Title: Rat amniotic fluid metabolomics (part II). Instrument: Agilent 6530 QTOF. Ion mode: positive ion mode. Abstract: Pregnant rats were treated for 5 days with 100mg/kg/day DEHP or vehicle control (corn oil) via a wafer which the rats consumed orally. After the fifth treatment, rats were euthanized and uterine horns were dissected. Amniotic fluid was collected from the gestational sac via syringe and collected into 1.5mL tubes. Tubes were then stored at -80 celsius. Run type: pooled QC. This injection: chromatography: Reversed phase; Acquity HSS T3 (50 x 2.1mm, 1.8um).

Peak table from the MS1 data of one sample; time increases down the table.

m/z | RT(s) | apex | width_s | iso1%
485.324 | 1333 | 9.2e3 | 4 | 41
263.236 | 1333 | 8.6e3 | 3 | -
313.272 | 1333 | 8.6e3 | 2 | -
597.853 | 1333 | 8.5e3 | 3 | -
383.217 | 1333 | 8.2e3 | 3 | -
428.772 | 1333 | 7.5e3 | 3 | -
189.620 | 1333 | 7.4e3 | 2 | -
378.233 | 1333 | 6.0e3 | 3 | -
459.304 | 1333 | 6.0e3 | 3 | -
340.284 | 1333 | 5.2e3 | 2 | -
168.983 | 1333 | 5.0e3 | 9 | -
441.777 | 1333 | 4.5e3 | 4 | -
718.431 | 1333 | 4.4e3 | 4 | -
110.009 | 1333 | 4.1e3 | 6 | -
158.013 | 1333 | 4.0e3 | 6 | -
365.263 | 1333 | 3.9e3 | 2 | -
592.337 | 1333 | 1.5e4 | 3 | -
727.459 | 1333 | 6.7e3 | 2 | -
389.265 | 1333 | 6.7e3 | 3 | -
580.292 | 1334 | 2.4e4 | 2 | -
297.148 | 1334 | 2.4e4 | 3 | -
526.302 | 1334 | 2.0e4 | 2 | -
765.982 | 1334 | 1.9e4 | 2 | 74
104.107 | 1334 | 1.7e4 | 2 | -
269.644 | 1334 | 9.4e3 | 2 | -
552.818 | 1334 | 8.5e3 | 3 | -
799.984 | 1334 | 7.3e3 | 2 | 96
796.969 | 1334 | 7.0e3 | 2 | 76
275.635 | 1334 | 5.9e3 | 2 | -
774.971 | 1334 | 5.6e3 | 2 | -
507.823 | 1334 | 4.8e3 | 4 | -
517.812 | 1334 | 4.4e3 | 7 | -
771.965 | 1334 | 2.3e4 | 5 | 88
525.800 | 1334 | 1.2e4 | 7 | -
773.466 | 1334 | 1.1e4 | 5 | 70
771.479 | 1334 | 7.9e3 | 4 | -
770.965 | 1334 | 7.2e3 | 6 | -
478.329 | 1335 | 8.1e3 | 5 | 28
949.627 | 1336 | 1.5e4 | 3 | 52
772.965 | 1337 | 1.7e4 | 5 | -
989.624 | 1337 | 6.7e3 | 3 | 95
971.604 | 1337 | 5.1e3 | 4 | 55
775.985 | 1337 | 1.9e4 | 3 | 84
741.953 | 1337 | 5.8e3 | 3 | 79
774.468 | 1337 | 4.2e3 | 7 | -
754.977 | 1337 | 3.9e3 | 5 | -
454.293 | 1338 | 2.8e4 | 5 | 25
276.634 | 1338 | 2.7e4 | 4 | 28
599.439 | 1338 | 1.7e4 | 3 | 33
277.632 | 1338 | 1.3e4 | 5 | 31
494.291 | 1338 | 1.1e4 | 3 | 48
298.146 | 1338 | 1.0e4 | 6 | 35
796.971 | 1338 | 1.0e4 | 3 | 79
480.314 | 1338 | 9.6e3 | 2 | -
507.317 | 1338 | 8.2e3 | 2 | -
529.323 | 1338 | 6.8e3 | 3 | -
429.320 | 1338 | 6.4e3 | 2 | -
476.275 | 1338 | 5.9e3 | 3 | -
790.986 | 1338 | 5.0e3 | 5 | 83
580.293 | 1338 | 2.5e4 | 4 | 32
297.148 | 1338 | 2.3e4 | 5 | 33
526.302 | 1338 | 2.0e4 | 4 | 47
549.314 | 1338 | 1.2e4 | 2 | -
269.645 | 1338 | 9.0e3 | 5 | -
275.635 | 1338 | 7.1e3 | 4 | -
812.988 | 1338 | 6.7e3 | 3 | -
538.309 | 1338 | 6.4e3 | 6 | -
431.777 | 1338 | 6.3e3 | 3 | 58
537.308 | 1338 | 5.6e3 | 3 | 55
800.987 | 1338 | 5.6e3 | 4 | 83
521.634 | 1338 | 5.6e3 | 4 | 75
598.269 | 1338 | 5.4e3 | 4 | -
541.824 | 1338 | 5.3e3 | 3 | -
246.623 | 1338 | 4.9e3 | 4 | -
368.425 | 1338 | 4.2e3 | 10 | -
591.265 | 1338 | 3.9e3 | 4 | -
104.107 | 1339 | 2.1e4 | 11 | -
504.314 | 1339 | 1.2e4 | 3 | -
512.356 | 1339 | 8.1e3 | 3 | -
301.641 | 1339 | 7.7e3 | 3 | -
565.329 | 1339 | 7.4e3 | 5 | 57
393.752 | 1339 | 7.1e3 | 3 | 47
356.527 | 1339 | 5.5e3 | 3 | 65
508.823 | 1339 | 4.1e3 | 4 | -
271.637 | 1339 | 4.1e3 | 4 | -
982.665 | 1339 | 4.1e3 | 5 | 63
434.772 | 1339 | 2.6e4 | 3 | 50
341.267 | 1339 | 1.7e4 | 3 | -
285.222 | 1339 | 1.3e4 | 3 | 23
178.103 | 1339 | 1.3e4 | 2 | -
521.329 | 1339 | 1.0e4 | 6 | -
561.395 | 1339 | 9.4e3 | 3 | -
459.779 | 1339 | 5.2e3 | 2 | -
443.764 | 1339 | 5.2e3 | 5 | -
184.110 | 1339 | 4.5e3 | 3 | -
509.340 | 1339 | 3.9e3 | 5 | -
505.338 | 1340 | 1.5e4 | 3 | -
594.374 | 1340 | 1.3e4 | 2 | 42
648.387 | 1340 | 1.1e4 | 3 | -
321.240 | 1340 | 9.5e3 | 3 | -
351.251 | 1340 | 9.1e3 | 4 | 26
309.624 | 1340 | 7.4e3 | 3 | 36
586.310 | 1340 | 5.4e3 | 4 | -
336.323 | 1340 | 4.5e3 | 3 | -
198.616 | 1340 | 4.2e3 | 3 | -
299.257 | 1340 | 3.9e3 | 4 | -
575.378 | 1340 | 3.9e3 | 3 | -
304.655 | 1340 | 2.0e4 | 3 | 36
167.013 | 1340 | 1.9e4 | 4 | -
305.244 | 1340 | 1.0e4 | 3 | -
376.318 | 1340 | 9.8e3 | 3 | -
309.236 | 1340 | 8.6e3 | 3 | -
116.986 | 1340 | 8.2e3 | 5 | -
389.268 | 1340 | 7.1e3 | 3 | -
335.255 | 1340 | 6.5e3 | 3 | -
485.326 | 1340 | 6.1e3 | 4 | -
513.353 | 1340 | 6.0e3 | 3 | -
387.259 | 1340 | 5.6e3 | 2 | -
279.646 | 1340 | 4.3e3 | 3 | -
501.325 | 1340 | 4.3e3 | 4 | -
110.009 | 1340 | 3.9e3 | 5 | -
487.340 | 1341 | 1.9e4 | 3 | 35
145.955 | 1341 | 1.8e4 | 5 | 10
99.970 | 1341 | 1.6e4 | 5 | -
489.353 | 1341 | 1.6e4 | 3 | 32
140.995 | 1341 | 1.4e4 | 5 | -
507.359 | 1341 | 1.2e4 | 2 | -
506.357 | 1341 | 1.1e4 | 2 | -
141.961 | 1341 | 8.5e3 | 5 | -
383.256 | 1341 | 7.1e3 | 2 | -
503.318 | 1341 | 7.0e3 | 4 | -
531.347 | 1341 | 6.9e3 | 4 | -
101.965 | 1341 | 6.0e3 | 6 | -
129.979 | 1341 | 5.4e3 | 5 | -
142.991 | 1341 | 5.4e3 | 6 | -
449.351 | 1341 | 4.9e3 | 2 | -
529.330 | 1341 | 1.7e4 | 3 | -
327.232 | 1341 | 1.4e4 | 2 | -
539.312 | 1341 | 7.3e3 | 7 | 54
530.324 | 1341 | 5.8e3 | 3 | -
513.832 | 1341 | 5.5e3 | 9 | -
447.782 | 1341 | 5.3e3 | 4 | -
512.828 | 1341 | 4.8e3 | 9 | -
537.815 | 1341 | 4.3e3 | 6 | -
473.345 | 1342 | 2.3e4 | 3 | 28
788.992 | 1342 | 1.9e4 | 4 | 93
553.324 | 1342 | 1.2e4 | 5 | 53
322.631 | 1342 | 6.4e3 | 2 | -
548.331 | 1342 | 5.8e3 | 2 | -
513.835 | 1342 | 4.1e3 | 6 | -
517.371 | 1342 | 1.9e4 | 4 | -
810.989 | 1343 | 1.7e4 | 3 | 93
835.992 | 1343 | 6.7e3 | 3 | 90
548.816 | 1343 | 6.3e3 | 3 | -
562.396 | 1343 | 5.8e3 | 3 | -
533.837 | 1343 | 4.8e3 | 3 | -
625.455 | 1343 | 1.8e4 | 4 | 35
805.007 | 1343 | 1.6e4 | 4 | 83
547.651 | 1343 | 7.5e3 | 4 | 95
552.318 | 1344 | 2.4e4 | 5 | 53
290.640 | 1344 | 2.3e4 | 5 | 36
780.978 | 1344 | 1.6e4 | 3 | 96
605.424 | 1344 | 1.2e4 | 3 | -
288.641 | 1344 | 1.1e4 | 7 | -
521.316 | 1344 | 8.7e3 | 3 | -
288.142 | 1344 | 5.5e3 | 4 | -
791.980 | 1344 | 4.5e3 | 2 | 98
291.640 | 1344 | 4.4e3 | 6 | -
583.303 | 1344 | 4.3e3 | 5 | 69
606.310 | 1344 | 2.7e4 | 6 | 35
502.293 | 1344 | 1.9e4 | 3 | -
282.652 | 1344 | 1.1e4 | 6 | 25
560.311 | 1344 | 1.1e4 | 6 | -
649.446 | 1344 | 9.1e3 | 5 | 48
693.475 | 1344 | 8.1e3 | 3 | 41
373.871 | 1344 | 7.5e3 | 5 | -
282.158 | 1344 | 5.4e3 | 6 | -
617.277 | 1344 | 4.9e3 | 5 | -
624.285 | 1344 | 4.0e3 | 2 | -
795.999 | 1345 | 9.2e3 | 4 | 97
737.496 | 1345 | 6.0e3 | 4 | -
446.790 | 1345 | 4.3e3 | 5 | -
548.360 | 1345 | 1.0e4 | 2 | -
416.772 | 1345 | 9.4e3 | 3 | 64
280.262 | 1345 | 5.4e3 | 8 | -
429.780 | 1345 | 4.7e3 | 4 | -
612.325 | 1345 | 4.7e3 | 7 | -
413.733 | 1346 | 9.1e3 | 3 | -
570.339 | 1346 | 6.6e3 | 3 | 54
476.799 | 1346 | 5.3e3 | 4 | -
317.212 | 1346 | 5.2e3 | 4 | -
790.496 | 1346 | 4.8e3 | 7 | 53
806.488 | 1346 | 4.6e3 | 3 | 55
302.245 | 1346 | 4.0e3 | 4 | -
394.758 | 1346 | 1.7e4 | 3 | 54
788.509 | 1346 | 1.7e4 | 3 | -
268.160 | 1346 | 1.3e4 | 3 | -
780.990 | 1346 | 7.8e3 | 2 | -
479.351 | 1346 | 5.7e3 | 3 | -
674.415 | 1346 | 5.4e3 | 3 | 44
